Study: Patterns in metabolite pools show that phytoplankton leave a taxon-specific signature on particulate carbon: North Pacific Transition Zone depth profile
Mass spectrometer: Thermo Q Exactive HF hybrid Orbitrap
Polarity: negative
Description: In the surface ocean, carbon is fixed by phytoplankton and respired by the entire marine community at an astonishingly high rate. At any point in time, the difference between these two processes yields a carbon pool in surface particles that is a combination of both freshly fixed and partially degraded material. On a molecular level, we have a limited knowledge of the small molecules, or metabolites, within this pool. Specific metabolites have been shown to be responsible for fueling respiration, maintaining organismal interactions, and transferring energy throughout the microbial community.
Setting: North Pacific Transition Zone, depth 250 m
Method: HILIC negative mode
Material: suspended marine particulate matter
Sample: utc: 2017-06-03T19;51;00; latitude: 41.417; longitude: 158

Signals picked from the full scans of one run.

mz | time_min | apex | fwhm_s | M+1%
303.980 | 10.87 | 6.8e5 | 27 | -
462.991 | 10.87 | 6.6e5 | 25 | -
246.983 | 10.87 | 5.3e5 | 24 | -
464.987 | 10.87 | 5.0e5 | 24 | -
193.979 | 10.89 | 2.6e6 | 25 | -
197.973 | 10.89 | 1.6e6 | 25 | -
356.984 | 10.89 | 6.8e5 | 19 | -
330.482 | 10.93 | 6.8e5 | 19 | -
354.987 | 10.93 | 6.1e5 | 19 | -
70.945 | 10.95 | 1.7e7 | 23 | -
72.942 | 10.95 | 1.4e7 | 24 | -
140.975 | 10.95 | 3.8e6 | 22 | -
142.972 | 10.95 | 3.7e6 | 23 | -
87.972 | 10.95 | 3.4e6 | 19 | -
74.939 | 10.95 | 2.8e6 | 24 | -
89.969 | 10.95 | 2.3e6 | 19 | -
144.969 | 10.95 | 1.2e6 | 22 | -
123.948 | 10.95 | 9.6e5 | 20 | -
329.484 | 10.95 | 9.0e5 | 19 | -
125.945 | 10.95 | 8.5e5 | 24 | -
328.485 | 10.95 | 6.8e5 | 19 | -
106.922 | 10.95 | 5.9e5 | 20 | -
108.919 | 10.95 | 5.8e5 | 19 | -
144.869 | 10.97 | 6.1e5 | 11 | -
146.866 | 10.98 | 5.5e5 | 11 | -
248.980 | 11.01 | 6.4e5 | 21 | -
355.985 | 11.01 | 6.0e5 | 18 | -
250.977 | 11.01 | 5.6e5 | 26 | -
130.888 | 11.06 | 1.7e7 | 11 | 11
128.891 | 11.06 | 1.5e7 | 11 | 13
110.925 | 11.06 | 2.8e6 | 5 | 13
132.867 | 11.06 | 1.9e6 | 3 | -
134.883 | 11.06 | 1.1e6 | 11 | 7
114.919 | 11.06 | 4.9e5 | 6 | -
246.058 | 11.07 | 4.9e5 | 37 | -
96.969 | 11.09 | 6.5e7 | 58 | 1
132.867 | 11.09 | 3.0e6 | 20 | -
134.864 | 11.09 | 2.3e6 | 18 | -
92.959 | 11.09 | 1.2e6 | 77 | 13
136.862 | 11.09 | 9.9e5 | 12 | -
80.916 | 11.12 | 1.3e6 | 8 | -
60.983 | 11.12 | 5.7e5 | 7 | -
61.017 | 11.12 | 5.1e5 | 7 | -
98.973 | 11.14 | 5.6e5 | 28 | -
74.993 | 11.15 | 1.7e6 | 6 | -
197.808 | 11.15 | 5.5e5 | 4 | -
60.870 | 11.17 | 5.3e5 | 15 | -
60.983 | 11.18 | 6.4e5 | 6 | -
78.918 | 11.24 | 1.1e6 | 167 | -
61.987 | 11.27 | 1.7e6 | 17 | -
80.916 | 11.32 | 1.4e6 | 100 | -
167.836 | 11.32 | 7.3e5 | 43 | -
60.967 | 11.32 | 7.0e5 | 27 | -
169.833 | 11.35 | 8.6e5 | 44 | -
60.983 | 11.35 | 7.5e5 | 15 | -
94.980 | 11.38 | 1.0e6 | 19 | -
248.974 | 11.43 | 1.1e7 | 217 | -
94.980 | 11.43 | 1.1e6 | 9 | -
114.935 | 11.43 | 7.4e5 | 65 | -
166.054 | 11.50 | 1.3e6 | 213 | -
106.040 | 11.52 | 3.2e6 | 6 | 4
61.987 | 11.52 | 2.0e6 | 195 | -
107.035 | 11.52 | 1.1e6 | 6 | -
83.024 | 11.52 | 6.2e5 | 4 | -
109.040 | 11.52 | 6.0e5 | 10 | -
132.056 | 11.52 | 5.6e5 | 6 | -
145.051 | 11.52 | 5.2e5 | 6 | -
123.901 | 11.53 | 1.8e6 | 44 | -
94.980 | 11.61 | 1.2e6 | 185 | -
60.870 | 11.61 | 5.3e5 | 5 | -
60.983 | 11.63 | 7.3e5 | 15 | -
389.127 | 11.64 | 1.5e6 | 10 | -
353.150 | 11.66 | 2.3e6 | 10 | -
391.124 | 11.66 | 5.2e5 | 8 | -
60.983 | 11.69 | 8.0e5 | 4 | -
60.870 | 11.73 | 4.8e5 | 12 | -
106.040 | 11.82 | 1.7e6 | 4 | -
83.024 | 11.82 | 6.2e5 | 4 | -
107.035 | 11.82 | 6.0e5 | 5 | -
109.040 | 11.82 | 4.8e5 | 6 | -
60.870 | 11.88 | 4.8e5 | 5 | -
60.983 | 11.93 | 9.8e5 | 22 | -
107.035 | 12.04 | 6.2e5 | 6 | -
83.024 | 12.05 | 6.1e5 | 5 | -
109.040 | 12.05 | 6.0e5 | 6 | -
61.001 | 12.07 | 8.9e5 | 59 | -
83.024 | 12.13 | 6.0e5 | 4 | -
123.901 | 12.22 | 1.8e6 | 16 | -
115.003 | 12.24 | 5.5e5 | 9 | -
165.019 | 12.27 | 8.6e5 | 11 | -
60.983 | 12.27 | 8.0e5 | 12 | -
61.002 | 12.28 | 5.7e5 | 6 | -
351.042 | 12.30 | 1.6e6 | 11 | 12
74.993 | 12.33 | 2.6e6 | 54 | -
106.040 | 12.33 | 2.0e6 | 11 | -
107.035 | 12.34 | 7.4e5 | 11 | -
61.017 | 12.34 | 6.4e5 | 8 | -
123.901 | 12.42 | 1.5e6 | 4 | -
60.983 | 12.48 | 8.4e5 | 8 | -
146.045 | 12.48 | 6.2e5 | 8 | -
353.150 | 12.50 | 2.3e6 | 10 | -
61.001 | 12.50 | 9.8e5 | 30 | -
389.127 | 12.51 | 6.7e5 | 10 | -
60.870 | 12.54 | 6.1e5 | 14 | -
74.993 | 12.59 | 2.7e6 | 15 | -
123.901 | 12.59 | 1.7e6 | 25 | -
60.983 | 12.60 | 8.9e5 | 10 | -
106.040 | 12.63 | 1.7e6 | 5 | -
107.035 | 12.63 | 6.9e5 | 6 | -
60.983 | 12.70 | 8.8e5 | 7 | -
83.024 | 12.80 | 4.8e5 | 5 | -
106.040 | 12.82 | 2.3e6 | 10 | -
60.870 | 12.82 | 6.3e5 | 28 | -
60.967 | 12.82 | 5.6e5 | 9 | -
60.983 | 12.83 | 1.1e6 | 7 | -
80.916 | 12.88 | 1.0e6 | 7 | -
92.959 | 12.91 | 9.8e5 | 39 | -
346.873 | 12.91 | 8.6e5 | 207 | -
136.862 | 12.91 | 8.6e5 | 4 | -
348.870 | 12.91 | 6.8e5 | 204 | -
60.967 | 12.97 | 7.1e5 | 4 | -
61.017 | 12.97 | 6.5e5 | 4 | -
123.901 | 12.99 | 1.6e6 | 14 | -
60.983 | 13.00 | 9.7e5 | 8 | -
107.035 | 13.02 | 8.3e5 | 7 | -
132.056 | 13.02 | 6.0e5 | 7 | -
123.901 | 13.15 | 1.6e6 | 6 | -
121.044 | 13.25 | 7.1e6 | 8 | 5
117.018 | 13.26 | 4.9e5 | 9 | -
61.017 | 13.31 | 6.9e5 | 14 | -
75.994 | 13.34 | 4.7e5 | 180 | -
123.901 | 13.35 | 1.6e6 | 25 | -
125.899 | 13.38 | 7.2e5 | 175 | -
60.870 | 13.40 | 6.4e5 | 10 | -
171.016 | 13.40 | 5.4e5 | 8 | -
106.040 | 13.52 | 2.1e6 | 15 | -
107.035 | 13.52 | 7.3e5 | 13 | -
109.040 | 13.52 | 5.6e5 | 17 | -
83.024 | 13.52 | 5.3e5 | 4 | -
60.967 | 13.54 | 8.0e5 | 15 | -
60.983 | 13.61 | 1.0e6 | 28 | -
60.870 | 13.67 | 5.8e5 | 6 | -
90.970 | 13.72 | 9.8e5 | 134 | -
132.984 | 13.72 | 8.7e5 | 175 | -
60.870 | 13.74 | 4.9e5 | 7 | -
60.983 | 13.83 | 1.0e6 | 43 | -
60.983 | 13.84 | 8.3e5 | 10 | -
60.870 | 13.87 | 5.0e5 | 5 | -
165.019 | 13.92 | 6.6e5 | 8 | -
83.024 | 13.95 | 5.8e5 | 4 | -
61.002 | 14.01 | 5.1e5 | 13 | -
106.040 | 14.06 | 3.3e6 | 3 | -
83.024 | 14.06 | 1.2e6 | 4 | -
109.040 | 14.06 | 1.0e6 | 4 | -
107.035 | 14.06 | 9.9e5 | 3 | -
145.051 | 14.06 | 5.9e5 | 8 | -
132.056 | 14.06 | 5.9e5 | 7 | -
91.029 | 14.06 | 4.6e5 | 5 | -
125.899 | 14.09 | 7.1e5 | 72 | -
106.040 | 14.18 | 3.1e6 | 5 | -
107.035 | 14.18 | 9.3e5 | 4 | -
132.056 | 14.18 | 4.8e5 | 5 | -
109.040 | 14.19 | 6.0e5 | 6 | -
90.970 | 14.21 | 1.1e6 | 51 | -
76.990 | 14.25 | 5.1e5 | 169 | -
61.001 | 14.28 | 1.1e6 | 48 | -
60.983 | 14.36 | 1.0e6 | 10 | -
60.870 | 14.39 | 5.4e5 | 10 | -
60.983 | 14.42 | 1.0e6 | 9 | -
60.967 | 14.42 | 9.7e5 | 17 | -
61.017 | 14.42 | 6.9e5 | 17 | -
107.035 | 14.45 | 5.9e5 | 16 | -
106.040 | 14.47 | 2.2e6 | 6 | 5
60.870 | 14.53 | 5.7e5 | 8 | -
74.993 | 14.56 | 3.1e6 | 122 | -
96.959 | 14.57 | 5.2e5 | 7 | -
136.939 | 14.64 | 2.5e6 | 3 | -
61.995 | 14.65 | 1.1e7 | 652 | -
171.991 | 14.65 | 1.4e6 | 5 | -
98.966 | 14.67 | 5.1e6 | 62 | -
83.024 | 14.67 | 6.3e5 | 4 | -
195.927 | 14.70 | 4.0e6 | 27 | -
315.866 | 14.70 | 2.0e6 | 30 | -
96.714 | 14.70 | 1.8e6 | 5 | -
620.851 | 14.70 | 1.1e6 | 16 | -
60.982 | 14.70 | 6.2e5 | 6 | -
96.959 | 14.71 | 1.6e9 | 27 | 0
194.927 | 14.71 | 2.5e8 | 28 | 0
97.958 | 14.71 | 1.3e7 | 29 | -
176.916 | 14.71 | 3.2e6 | 25 | -
330.843 | 14.71 | 1.7e6 | 28 | -
390.863 | 14.71 | 1.5e6 | 14 | -
140.977 | 14.71 | 1.1e6 | 6 | -
294.891 | 14.71 | 9.3e5 | 14 | -
95.983 | 14.71 | 7.2e5 | 6 | -
198.927 | 14.71 | 5.6e5 | 27 | -
79.956 | 14.73 | 6.3e6 | 16 | -
505.857 | 14.73 | 1.5e6 | 16 | -
61.001 | 14.73 | 1.1e6 | 29 | -
407.890 | 14.73 | 1.0e6 | 16 | -
